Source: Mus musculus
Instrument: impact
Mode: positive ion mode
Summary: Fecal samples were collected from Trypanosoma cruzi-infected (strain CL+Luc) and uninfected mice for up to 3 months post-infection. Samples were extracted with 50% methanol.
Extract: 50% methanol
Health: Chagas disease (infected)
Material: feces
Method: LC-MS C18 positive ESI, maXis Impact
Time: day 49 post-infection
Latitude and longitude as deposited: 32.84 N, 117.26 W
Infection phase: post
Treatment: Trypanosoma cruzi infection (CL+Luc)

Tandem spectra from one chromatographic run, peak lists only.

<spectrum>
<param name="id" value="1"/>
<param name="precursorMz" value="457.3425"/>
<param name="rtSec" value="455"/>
<masses>93.074 95.092 109.105 119.086 133.105 137.099 149.102 149.136 153.131 165.064 165.094 166.098 175.150 187.157 191.110 205.127 233.119 257.231 321.276 455.315</masses>
<heights>5 4 4 5 5 4 12 6 4 5 100 5 5 7 7 7 4 4 5 6</heights>
</spectrum>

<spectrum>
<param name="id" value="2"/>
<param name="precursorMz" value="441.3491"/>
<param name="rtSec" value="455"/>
<masses>95.091 107.089 109.105 119.090 121.105 123.123 133.104 135.120 137.103 145.104 147.122 149.137 151.080 159.121 161.139 163.084 163.153 165.095 166.101 175.154 191.114 199.154 201.169 203.184 205.124 213.168 215.183 441.344</masses>
<heights>6 12 9 10 7 8 7 6 8 7 9 10 8 9 6 6 12 100 14 7 9 9 6 6 6 6 6 7</heights>
</spectrum>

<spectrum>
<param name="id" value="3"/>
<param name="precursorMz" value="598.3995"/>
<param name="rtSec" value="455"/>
<masses>86.103 87.048 99.084 103.042 108.091 117.096 132.111 157.106 157.127 175.057 175.139 331.213 337.255 338.267 361.187 419.224 462.270 463.268 477.273 535.304 562.371 562.877 569.384 569.877 593.346 595.294 595.459 596.291</masses>
<heights>16 25 27 40 38 81 17 18 40 16 95 15 51 16 38 36 100 21 21 38 17 19 38 36 17 52 21 33</heights>
</spectrum>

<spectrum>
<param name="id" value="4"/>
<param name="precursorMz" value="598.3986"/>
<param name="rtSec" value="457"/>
<masses>87.048 99.087 108.091 115.081 117.095 133.089 157.103 175.138 233.175 307.227 311.223 312.222 337.262 338.255 361.185 371.241 419.228 462.267 463.273 464.272 535.319 562.371 569.380 569.877 593.350 595.353 595.456 596.461</masses>
<heights>11 7 18 10 27 8 11 19 13 10 16 7 14 13 9 12 13 53 28 11 10 9 18 16 8 9 100 44</heights>
</spectrum>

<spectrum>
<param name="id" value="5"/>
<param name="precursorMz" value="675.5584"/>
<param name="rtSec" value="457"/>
<masses>67.061 81.073 95.090 109.105 117.096 119.091 121.103 123.120 131.072 135.121 137.137 161.137 201.167 209.157 223.174 243.215 261.223 262.225 279.235 280.239 297.245 298.247 311.260 329.271 635.916 671.932 672.425 673.433</masses>
<heights>3 3 9 5 3 3 4 6 3 4 4 4 3 3 4 11 24 6 100 24 30 5 9 11 3 5 4 3</heights>
</spectrum>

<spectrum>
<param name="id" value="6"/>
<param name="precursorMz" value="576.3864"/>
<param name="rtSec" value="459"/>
<masses>87.051 99.086 108.091 117.095 137.139 147.120 151.150 157.127 175.139 216.105 217.201 233.176 235.209 253.222 276.068 375.198 389.255 433.242 547.361 547.872 549.324</masses>
<heights>33 31 25 77 39 37 26 63 61 32 37 45 55 50 100 36 26 51 52 42 28</heights>
</spectrum>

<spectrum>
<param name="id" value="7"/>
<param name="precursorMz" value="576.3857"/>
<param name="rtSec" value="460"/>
<masses>87.051 103.046 117.095 118.091 147.121 175.135 233.174 276.071 375.204 547.362 547.867 573.361</masses>
<heights>61 68 83 65 65 99 60 100 65 87 58 94</heights>
</spectrum>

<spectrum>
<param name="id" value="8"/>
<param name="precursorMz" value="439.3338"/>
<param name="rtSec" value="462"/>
<masses>93.074 95.093 105.072 107.091 109.106 119.090 121.106 123.047 123.119 133.104 135.121 145.105 147.122 149.066 149.101 149.138 159.122 161.135 163.079 165.094 166.100 177.095 187.154 201.164 203.110 203.182 205.127 231.141</masses>
<heights>11 9 9 22 18 13 25 18 11 12 23 8 23 8 10 7 14 17 7 100 8 8 9 9 7 19 37 8</heights>
</spectrum>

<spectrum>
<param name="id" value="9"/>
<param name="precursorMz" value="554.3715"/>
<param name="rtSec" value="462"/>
<masses>99.084 116.076 117.097 133.090 145.087 175.138 215.147 233.179 313.274 314.279 389.209 525.355 525.851</masses>
<heights>30 32 68 32 60 36 29 28 100 32 31 57 58</heights>
</spectrum>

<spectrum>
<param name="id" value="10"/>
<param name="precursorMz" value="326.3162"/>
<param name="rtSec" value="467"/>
<masses>62.066 67.060 69.076 79.060 81.075 83.090 84.093 93.074 95.091 97.070 97.106 98.063 105.049 107.090 109.106 111.085 111.121 121.105 123.120 135.121 137.137 139.118 149.136 247.246 265.259 308.298 309.283 310.286</masses>
<heights>13 7 20 10 20 32 5 23 31 6 26 6 5 22 25 5 6 30 8 31 5 5 10 5 6 100 54 9</heights>
</spectrum>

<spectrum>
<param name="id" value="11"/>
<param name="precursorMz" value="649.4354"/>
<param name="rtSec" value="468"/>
<masses>87.048 89.065 99.085 103.043 108.091 115.077 117.095 137.111 157.125 159.029 175.136 186.128 313.204 331.210 335.257 347.174 405.209 463.255 464.256 521.300 579.330 580.348 620.412 620.922 621.418 637.367 647.417</masses>
<heights>28 21 26 24 29 21 85 16 25 16 100 15 21 25 28 19 30 28 14 16 25 15 48 45 20 25 28</heights>
</spectrum>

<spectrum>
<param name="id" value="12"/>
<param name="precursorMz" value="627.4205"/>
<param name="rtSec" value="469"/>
<masses>87.047 99.087 103.043 108.091 115.078 117.096 133.089 151.081 157.128 165.096 175.137 186.132 233.177 303.143 317.194 361.188 371.240 419.235 477.269 535.312 593.354 598.402 598.907 599.417 624.033 625.034 625.414 625.918</masses>
<heights>32 26 35 34 31 100 19 19 30 18 81 19 39 22 18 43 18 29 53 26 26 73 27 18 99 18 18 21</heights>
</spectrum>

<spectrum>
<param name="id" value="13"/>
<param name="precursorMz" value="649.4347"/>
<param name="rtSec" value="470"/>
<masses>81.076 103.042 108.089 117.096 165.096 166.099 175.136 313.205 463.263 471.380 472.381 521.294 579.332 620.413 620.920 637.366 647.341 647.437</masses>
<heights>9 13 8 19 100 18 21 12 8 33 9 11 8 13 13 8 10 17</heights>
</spectrum>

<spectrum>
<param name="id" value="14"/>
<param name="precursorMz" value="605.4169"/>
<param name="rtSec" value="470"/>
<masses>87.050 89.063 99.084 103.044 108.091 115.082 117.096 131.075 137.111 157.123 165.095 166.102 175.138 186.128 233.183 313.198 331.214 375.199 431.387 447.297 491.283 549.320 569.381 576.390 577.385 602.387 602.710 603.398</masses>
<heights>18 6 10 14 14 7 30 5 10 14 100 5 14 6 7 7 5 7 12 5 6 5 8 15 5 9 5 9</heights>
</spectrum>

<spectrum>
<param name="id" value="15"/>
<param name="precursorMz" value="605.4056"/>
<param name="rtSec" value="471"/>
<masses>81.075 87.048 99.085 103.044 108.092 117.095 137.108 157.125 165.094 175.135 233.184 265.046 274.143 317.154 375.202 431.393 447.287 471.346 491.282 547.699 576.385 576.895 602.383 603.342 603.381 603.421</masses>
<heights>9 18 20 18 21 32 8 23 100 11 21 7 6 9 12 8 7 9 11 7 25 8 8 8 11 14</heights>
</spectrum>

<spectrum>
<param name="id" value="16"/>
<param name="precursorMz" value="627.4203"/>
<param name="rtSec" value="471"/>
<masses>87.047 99.085 115.079 117.095 121.111 131.076 133.103 147.070 153.130 175.138 245.228 263.241 295.267 297.247 389.250 419.226 477.275 487.331 535.308 591.395 624.039</masses>
<heights>25 25 24 78 27 46 30 25 32 56 50 81 81 25 31 26 39 34 30 23 100</heights>
</spectrum>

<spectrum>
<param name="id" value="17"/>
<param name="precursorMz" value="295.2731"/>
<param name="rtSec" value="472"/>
<masses>67.059 69.075 79.059 81.075 83.091 91.059 93.074 95.090 97.105 105.074 107.090 109.105 119.091 121.105 123.121 133.106 135.120 137.101 137.137 147.121 149.136 151.115 161.137 163.152 175.153 189.169 245.228 263.239</masses>
<heights>25 22 21 81 40 32 49 100 37 56 41 74 47 45 42 98 49 19 20 73 31 20 54 33 39 20 51 20</heights>
</spectrum>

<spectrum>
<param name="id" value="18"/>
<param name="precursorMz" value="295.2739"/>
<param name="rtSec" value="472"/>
<masses>67.059 69.075 79.060 81.075 83.090 91.059 93.075 95.090 97.070 97.106 105.075 107.089 109.106 119.090 121.105 123.122 133.105 135.121 137.101 137.137 147.121 149.136 151.116 161.137 163.151 175.151 245.230 263.241</masses>
<heights>18 20 20 67 49 43 43 100 24 40 33 39 81 64 40 33 80 31 17 16 55 36 20 48 28 29 40 14</heights>
</spectrum>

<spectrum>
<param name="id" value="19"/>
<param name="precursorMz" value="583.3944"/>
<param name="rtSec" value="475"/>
<masses>103.043 121.105 132.107 140.068 145.090 175.135 223.114 389.222 389.255 447.267 554.381 554.879 555.383 563.344 581.324</masses>
<heights>33 26 38 26 49 27 28 41 34 39 100 32 50 27 26</heights>
</spectrum>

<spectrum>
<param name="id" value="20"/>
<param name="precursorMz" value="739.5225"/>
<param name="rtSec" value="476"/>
<masses>86.101 99.086 108.089 116.075 117.095 120.085 121.088 175.136 233.168 234.171 261.164 262.168 263.143 264.147 346.278 347.278 364.289 376.229 431.364 459.360 460.364 461.367 477.368 478.374 624.437 625.444 737.490 737.990</masses>
<heights>82 5 5 56 11 77 9 13 35 5 22 5 99 17 22 5 19 5 7 100 38 7 14 6 7 5 75 55</heights>
</spectrum>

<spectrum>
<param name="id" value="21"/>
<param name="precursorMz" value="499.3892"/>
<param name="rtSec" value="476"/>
<masses>331.119 347.173 347.258 497.235 497.321 497.364</masses>
<heights>37 82 32 20 62 100</heights>
</spectrum>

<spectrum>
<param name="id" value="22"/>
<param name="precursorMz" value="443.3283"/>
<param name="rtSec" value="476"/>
<masses>95.089 107.091 109.107 119.088 121.106 123.083 123.124 135.119 147.126 149.101 149.137 151.079 152.082 159.121 163.152 165.095 173.138 175.150 177.093 183.123 189.168 190.091 191.110 192.114 205.128 206.128 219.139</masses>
<heights>5 9 11 5 9 5 10 4 5 27 6 100 9 9 5 31 6 4 7 5 5 11 41 8 33 8 9</heights>
</spectrum>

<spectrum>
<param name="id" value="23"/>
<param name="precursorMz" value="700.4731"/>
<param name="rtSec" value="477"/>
<masses>59.056 79.073 87.050 99.086 103.042 108.090 117.095 131.076 133.090 137.113 157.126 159.141 175.137 177.123 186.128 233.184 291.227 371.236 671.955 681.404 697.398</masses>
<heights>27 26 56 56 38 50 94 23 32 59 28 22 100 32 38 49 42 24 28 50 24</heights>
</spectrum>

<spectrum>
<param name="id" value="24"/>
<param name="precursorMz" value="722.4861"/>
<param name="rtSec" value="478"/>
<masses>87.049 99.086 103.045 108.091 115.079 117.095 131.074 151.069 157.128 175.137 186.128 209.115 233.176 313.203 371.242 389.256 429.282 447.292 505.335 609.350 667.391 668.398 693.459 719.481</masses>
<heights>20 27 14 22 39 100 14 12 23 42 16 13 28 18 12 16 12 14 20 13 15 16 31 24</heights>
</spectrum>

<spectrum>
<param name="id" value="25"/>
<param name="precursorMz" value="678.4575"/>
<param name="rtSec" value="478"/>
<masses>87.050 97.069 99.088 103.044 108.091 115.080 117.096 137.110 157.125 166.131 175.137 233.177 331.213 405.212 521.299 579.335 649.937 675.472</masses>
<heights>30 15 27 17 30 30 80 37 36 19 100 25 16 17 20 20 32 25</heights>
</spectrum>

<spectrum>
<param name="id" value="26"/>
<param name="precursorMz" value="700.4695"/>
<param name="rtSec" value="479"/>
<masses>87.049 89.065 99.087 103.044 108.089 115.082 117.096 118.098 131.075 133.091 147.074 157.125 175.136 176.142 177.120 186.128 233.179 255.160 331.208 333.156 389.242 447.299 479.285 507.269 565.323 671.450 671.953 681.402</masses>
<heights>43 18 15 34 42 18 100 18 23 33 14 28 53 14 20 28 27 15 16 15 22 15 22 14 21 39 26 15</heights>
</spectrum>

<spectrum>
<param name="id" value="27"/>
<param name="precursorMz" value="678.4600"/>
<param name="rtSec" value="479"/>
<masses>87.049 103.043 108.090 115.079 117.095 137.111 157.109 157.125 175.137 180.106 186.130 233.180 253.132 313.203 347.168 371.240 389.252 405.206 447.285 463.251 579.328 638.378 649.424 649.945 650.442 675.430 675.484 676.407</masses>
<heights>19 36 45 25 86 40 25 39 100 14 16 51 17 22 24 18 19 36 17 17 19 15 24 23 21 44 15 18</heights>
</spectrum>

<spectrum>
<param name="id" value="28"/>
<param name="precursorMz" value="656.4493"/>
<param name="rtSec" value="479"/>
<masses>87.049 99.084 103.042 108.090 115.079 117.095 118.101 131.074 137.112 157.126 175.137 215.150 233.181 361.199 419.235 487.322 535.318 591.343 596.065 596.398 620.414 621.427 627.416 627.929 654.396</masses>
<heights>39 31 18 64 20 55 19 19 33 30 100 14 26 18 14 18 13 14 15 19 13 16 16 13 17</heights>
</spectrum>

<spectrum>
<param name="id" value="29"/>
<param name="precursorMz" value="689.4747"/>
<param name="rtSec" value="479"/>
<masses>87.049 99.084 103.045 108.091 115.077 117.095 131.073 151.088 157.128 158.082 173.120 175.137 233.179 313.206 333.149 391.199 449.237 469.367 507.276 565.324 623.359 681.399 685.939 686.420 686.935 687.436</masses>
<heights>19 27 34 34 22 100 17 23 17 20 16 78 36 21 32 58 57 52 43 37 30 30 20 59 37 41</heights>
</spectrum>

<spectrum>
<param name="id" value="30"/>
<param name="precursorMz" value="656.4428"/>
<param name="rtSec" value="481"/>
<masses>87.050 89.066 99.084 103.042 108.090 115.079 117.095 137.111 147.072 157.126 175.137 233.174 267.150 291.230 303.140 361.189 389.254 419.230 477.270 627.419 627.934 628.425 651.395 653.397 653.486</masses>
<heights>49 21 40 45 98 21 100 27 22 79 99 25 21 18 23 46 25 32 27 69 24 20 28 22 29</heights>
</spectrum>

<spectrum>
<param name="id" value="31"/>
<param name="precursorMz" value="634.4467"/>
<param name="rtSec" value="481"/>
<masses>87.050 99.085 103.044 108.090 115.079 117.095 137.111 157.107 157.126 159.119 161.086 175.137 233.177 263.204 313.206 317.160 371.246 375.198 433.242 491.284 509.284 605.409 605.924 606.410 609.373 631.376 631.458 632.413</masses>
<heights>69 62 18 48 51 94 46 17 75 15 17 100 19 14 20 24 16 21 34 17 25 30 18 27 14 16 16 17</heights>
</spectrum>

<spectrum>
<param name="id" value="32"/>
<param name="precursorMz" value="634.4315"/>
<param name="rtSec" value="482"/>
<masses>59.057 87.050 99.085 101.102 103.044 108.092 115.083 117.095 131.072 137.108 157.125 166.129 175.137 233.177 291.217 313.201 317.162 331.207 365.225 375.204 389.253 447.300 492.285 549.322 605.409 605.914 606.415 632.455</masses>
<heights>26 27 52 24 46 72 26 100 21 39 60 19 89 37 21 21 28 23 19 63 30 34 23 20 57 68 42 30</heights>
</spectrum>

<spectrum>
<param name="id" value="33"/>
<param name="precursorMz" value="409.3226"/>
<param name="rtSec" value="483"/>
<masses>93.076 95.090 107.088 109.103 111.049 113.005 119.091 121.104 123.086 123.120 133.105 135.121 145.106 147.120 151.079 152.083 161.137 163.150 165.093 175.154 177.095 189.097 189.167 191.110 192.114 203.185 205.127 217.128</masses>
<heights>7 3 5 4 3 3 8 3 4 3 4 10 4 14 100 16 4 3 4 5 4 5 4 28 3 10 16 4</heights>
</spectrum>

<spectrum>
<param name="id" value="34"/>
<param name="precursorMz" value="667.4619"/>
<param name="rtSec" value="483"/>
<masses>89.067 103.045 115.080 117.097 131.075 157.106 159.035 165.095 166.100 175.137 189.117 233.179 405.212 463.252 521.297 579.343 606.396 634.407 634.907 637.387 663.911 664.421 664.467 664.910 665.431 665.486</masses>
<heights>17 30 14 28 43 19 20 100 16 45 16 23 22 25 27 30 15 24 18 19 17 36 23 21 27 50</heights>
</spectrum>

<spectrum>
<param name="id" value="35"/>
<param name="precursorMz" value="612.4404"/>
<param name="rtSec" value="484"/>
<masses>87.050 99.083 103.044 108.090 117.095 157.126 175.136 184.077 233.179 447.295 462.267 609.340 610.339</masses>
<heights>53 39 41 56 75 61 60 31 61 27 28 95 100</heights>
</spectrum>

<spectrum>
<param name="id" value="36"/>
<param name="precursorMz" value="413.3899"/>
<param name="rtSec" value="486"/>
<masses>93.073 121.104 135.083 135.118 149.100 149.136 150.074 150.103 151.079 152.085 159.119 161.135 174.109 175.082 175.114 176.117 177.096 189.096 189.130 190.132 191.110 205.127</masses>
<heights>3 4 4 4 100 3 3 10 41 4 3 3 5 3 10 4 3 5 48 9 14 7</heights>
</spectrum>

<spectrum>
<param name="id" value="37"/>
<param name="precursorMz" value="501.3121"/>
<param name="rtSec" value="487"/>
<masses>262.104 335.197 498.363 499.283 499.375</masses>
<heights>14 15 19 22 100</heights>
</spectrum>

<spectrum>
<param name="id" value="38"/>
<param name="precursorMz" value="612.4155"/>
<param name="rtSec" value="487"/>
<masses>117.058 117.096 132.107 175.136 255.163 279.234 389.215 447.296 563.348 583.382 583.896 593.391 609.335 610.342</masses>
<heights>29 36 17 34 36 50 21 21 26 37 37 26 100 30</heights>
</spectrum>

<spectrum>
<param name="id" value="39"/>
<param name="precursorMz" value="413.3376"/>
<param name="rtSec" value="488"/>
<masses>95.090 121.104 149.100 151.080 189.131 191.110</masses>
<heights>15 11 100 69 37 12</heights>
</spectrum>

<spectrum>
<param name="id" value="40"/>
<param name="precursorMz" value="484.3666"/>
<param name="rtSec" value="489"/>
<masses>186.070 227.107 321.226 321.279 322.280 323.283 470.364 481.258 481.330 481.367 482.260 482.365</masses>
<heights>4 2 2 100 16 3 2 14 5 24 7 16</heights>
</spectrum>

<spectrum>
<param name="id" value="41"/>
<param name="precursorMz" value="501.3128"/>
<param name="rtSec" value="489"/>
<masses>481.331 499.340</masses>
<heights>3 100</heights>
</spectrum>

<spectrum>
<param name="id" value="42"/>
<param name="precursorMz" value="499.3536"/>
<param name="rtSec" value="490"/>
<masses>117.094 441.218 481.333 483.338 497.281 497.362</masses>
<heights>14 34 41 21 88 100</heights>
</spectrum>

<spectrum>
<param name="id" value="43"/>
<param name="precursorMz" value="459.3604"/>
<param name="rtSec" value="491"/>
<masses>81.076 83.090 95.092 105.074 107.090 109.108 121.106 123.122 135.121 137.103 147.122 149.101 163.116 165.095 166.100 177.094 189.134 191.115 197.084 198.087 201.132 203.112 205.127 219.140 231.135 413.345 441.338 457.355</masses>
<heights>6 4 5 5 4 10 5 8 7 8 5 9 6 100 15 10 4 10 23 6 5 6 12 6 4 6 5 25</heights>
</spectrum>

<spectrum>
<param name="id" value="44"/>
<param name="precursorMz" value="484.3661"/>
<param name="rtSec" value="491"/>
<masses>257.077 321.280 322.280 331.267 399.325 400.329 481.258 481.367 482.263 482.370 484.360</masses>
<heights>4 49 11 5 18 6 100 70 78 49 81</heights>
</spectrum>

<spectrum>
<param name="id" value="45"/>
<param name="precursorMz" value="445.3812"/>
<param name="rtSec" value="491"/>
<masses>107.090 109.104 121.104 133.107 135.119 137.102 146.061 149.136 151.079 165.095 166.097 175.152 188.074 223.102 296.301 443.345</masses>
<heights>5 6 7 4 4 6 4 9 5 100 15 6 17 6 9 8</heights>
</spectrum>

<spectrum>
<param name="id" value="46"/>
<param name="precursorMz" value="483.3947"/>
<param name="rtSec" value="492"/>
<masses>321.278 322.280 331.265 399.327 451.355 465.366 480.325 481.257 481.367</masses>
<heights>21 3 6 10 5 4 4 70 100</heights>
</spectrum>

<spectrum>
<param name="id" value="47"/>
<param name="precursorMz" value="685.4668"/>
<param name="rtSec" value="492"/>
<masses>79.072 87.049 99.085 103.043 108.089 115.081 117.095 131.074 137.111 147.067 157.109 157.129 159.141 175.135 204.155 226.034 233.179 291.216 313.197 361.186 371.246 389.255 447.295 593.351 594.366 651.396 656.440 683.447</masses>
<heights>14 47 27 19 36 31 100 14 29 14 16 43 17 84 14 18 19 18 18 14 13 15 19 15 13 26 37 21</heights>
</spectrum>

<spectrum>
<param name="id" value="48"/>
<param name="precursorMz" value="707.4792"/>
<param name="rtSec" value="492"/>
<masses>87.049 99.086 103.042 108.090 115.079 117.096 131.077 137.113 157.125 175.136 186.127 215.149 233.180 255.161 289.130 313.201 347.169 371.245 389.253 405.207 447.290 521.295 579.336 637.377 678.461 678.960 695.414 705.480</masses>
<heights>33 49 37 28 42 100 16 36 49 77 25 18 31 16 18 28 27 16 20 16 32 27 25 30 36 21 20 23</heights>
</spectrum>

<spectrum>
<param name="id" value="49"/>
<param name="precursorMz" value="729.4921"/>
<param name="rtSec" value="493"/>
<masses>81.038 89.065 99.085 103.044 108.090 115.079 117.095 131.074 133.090 157.127 158.081 166.131 175.100 175.137 186.132 195.154 233.178 273.189 304.266 306.282 313.199 371.245 389.251 447.297 505.335 623.363 700.473 727.492</masses>
<heights>19 30 49 21 43 50 100 22 28 43 23 41 19 94 21 25 33 24 21 41 24 24 41 29 20 25 20 22</heights>
</spectrum>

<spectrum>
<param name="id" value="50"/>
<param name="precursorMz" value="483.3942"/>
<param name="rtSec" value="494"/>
<masses>187.042 321.280 322.283 331.265 399.327 453.372 454.379 465.372 481.259 481.366</masses>
<heights>7 100 14 6 6 31 7 7 23 68</heights>
</spectrum>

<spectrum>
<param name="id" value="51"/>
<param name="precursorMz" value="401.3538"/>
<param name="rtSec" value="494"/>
<masses>95.090 97.069 107.089 109.069 109.105 110.072 121.105 123.085 123.121 133.105 135.121 147.121 149.137 159.121 161.137 163.116 163.150 173.136 175.151 177.131 201.168 203.184 253.197 271.210 299.240 365.322 383.333 384.335</masses>
<heights>9 63 5 100 9 7 11 16 6 7 9 10 9 9 9 7 6 7 8 9 5 5 5 9 20 10 34 10</heights>
</spectrum>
